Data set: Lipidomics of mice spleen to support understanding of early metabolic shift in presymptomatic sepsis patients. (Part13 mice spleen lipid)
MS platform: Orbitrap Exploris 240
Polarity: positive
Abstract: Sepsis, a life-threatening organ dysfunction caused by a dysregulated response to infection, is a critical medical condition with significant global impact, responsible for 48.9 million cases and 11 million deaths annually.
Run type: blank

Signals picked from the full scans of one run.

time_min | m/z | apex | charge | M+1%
20.18 | 607.960 | 5.4e4 | - | -
20.19 | 1072.794 | 6.2e4 | - | -
20.19 | 469.393 | 6.0e4 | - | -
20.19 | 379.917 | 5.8e4 | - | -
20.19 | 972.718 | 5.6e4 | - | -
20.19 | 601.472 | 5.0e4 | - | -
20.20 | 237.083 | 5.8e4 | - | -
20.20 | 1030.431 | 5.1e4 | - | -
20.21 | 643.151 | 7.6e4 | - | -
20.21 | 796.583 | 7.0e4 | - | -
20.22 | 554.427 | 6.9e4 | - | -
20.22 | 875.987 | 6.4e4 | - | -
20.22 | 808.592 | 6.2e4 | - | -
20.22 | 543.842 | 6.1e4 | - | -
20.22 | 890.651 | 5.6e4 | - | -
20.22 | 792.574 | 5.5e4 | - | -
20.22 | 624.237 | 5.3e4 | - | -
20.22 | 717.523 | 5.0e4 | - | -
20.23 | 853.626 | 6.1e4 | - | -
20.24 | 794.083 | 7.7e4 | - | -
20.24 | 755.552 | 5.4e4 | - | -
20.24 | 519.139 | 5.1e4 | - | -
20.25 | 760.225 | 9.8e4 | - | -
20.25 | 704.780 | 6.5e4 | - | -
20.25 | 587.868 | 6.0e4 | - | -
20.25 | 598.222 | 5.9e4 | - | -
20.25 | 500.379 | 5.5e4 | - | -
20.27 | 818.594 | 6.6e4 | - | -
20.27 | 741.545 | 6.5e4 | - | -
20.27 | 695.519 | 6.3e4 | - | -
20.27 | 510.400 | 6.3e4 | - | -
20.27 | 1130.332 | 6.1e4 | - | -
20.27 | 824.604 | 5.2e4 | - | -
20.28 | 753.064 | 1.2e5 | - | -
20.28 | 898.168 | 1.1e5 | - | -
20.28 | 642.479 | 8.8e4 | - | -
20.28 | 832.606 | 6.2e4 | - | -
20.28 | 797.583 | 5.4e4 | - | -
20.29 | 817.275 | 1.0e5 | - | -
20.29 | 851.252 | 7.2e4 | - | -
20.29 | 604.790 | 6.9e4 | - | -
20.29 | 491.309 | 6.6e4 | - | -
20.29 | 410.856 | 6.2e4 | - | -
20.29 | 624.847 | 5.2e4 | - | -
20.29 | 972.722 | 5.0e4 | - | -
20.30 | 251.185 | 5.4e4 | - | -
20.30 | 981.598 | 4.9e4 | - | -
20.30 | 462.147 | 4.9e4 | - | -
20.31 | 601.374 | 5.8e4 | - | -
20.32 | 876.532 | 7.3e4 | - | -
20.32 | 775.565 | 7.2e4 | - | -
20.32 | 723.582 | 5.8e4 | - | -
20.32 | 1063.785 | 5.6e4 | - | -
20.32 | 225.043 | 5.5e4 | - | -
20.33 | 513.322 | 7.3e4 | - | -
20.33 | 535.335 | 6.7e4 | - | -
20.33 | 1008.731 | 6.6e4 | - | -
20.33 | 859.628 | 6.5e4 | - | -
20.33 | 775.689 | 6.2e4 | - | -
20.34 | 389.112 | 5.2e4 | - | -
20.35 | 681.845 | 9.7e4 | - | -
20.37 | 731.535 | 9.3e4 | - | -
20.37 | 779.577 | 8.2e4 | - | -
20.37 | 656.494 | 6.4e4 | - | -
20.37 | 714.528 | 6.4e4 | - | -
20.37 | 757.648 | 5.4e4 | - | -
20.37 | 763.562 | 5.3e4 | - | -
20.37 | 387.214 | 5.1e4 | - | -
20.37 | 834.613 | 5.0e4 | - | -
20.37 | 1076.764 | 5.0e4 | - | -
20.38 | 914.347 | 8.2e4 | - | -
20.38 | 782.582 | 7.9e4 | - | -
20.38 | 847.619 | 7.7e4 | - | -
20.38 | 876.640 | 6.7e4 | - | -
20.38 | 718.530 | 6.2e4 | - | -
20.38 | 652.412 | 5.7e4 | - | -
20.38 | 906.258 | 5.6e4 | - | -
20.39 | 837.291 | 7.6e4 | - | -
20.39 | 767.561 | 6.6e4 | - | -
20.39 | 835.616 | 6.2e4 | - | -
20.39 | 521.830 | 5.8e4 | - | -
20.39 | 497.424 | 5.6e4 | - | -
20.39 | 700.520 | 5.3e4 | - | -
20.40 | 1042.770 | 8.1e4 | - | -
20.40 | 861.631 | 6.6e4 | - | -
20.40 | 815.596 | 5.8e4 | - | -
20.40 | 1014.750 | 5.7e4 | - | -
20.40 | 1021.702 | 4.8e4 | - | -
20.41 | 733.547 | 8.9e4 | - | -
20.41 | 783.575 | 7.3e4 | - | -
20.41 | 991.733 | 6.4e4 | - | -
20.41 | 705.520 | 5.6e4 | - | -
20.41 | 587.869 | 4.8e4 | - | -
20.42 | 1158.855 | 6.3e4 | - | -
20.42 | 469.296 | 5.8e4 | - | -
20.42 | 485.388 | 5.8e4 | - | -
20.42 | 1130.333 | 5.6e4 | - | -
20.42 | 855.971 | 5.3e4 | - | -
20.43 | 875.652 | 1.1e5 | - | -
20.43 | 687.507 | 9.4e4 | - | -
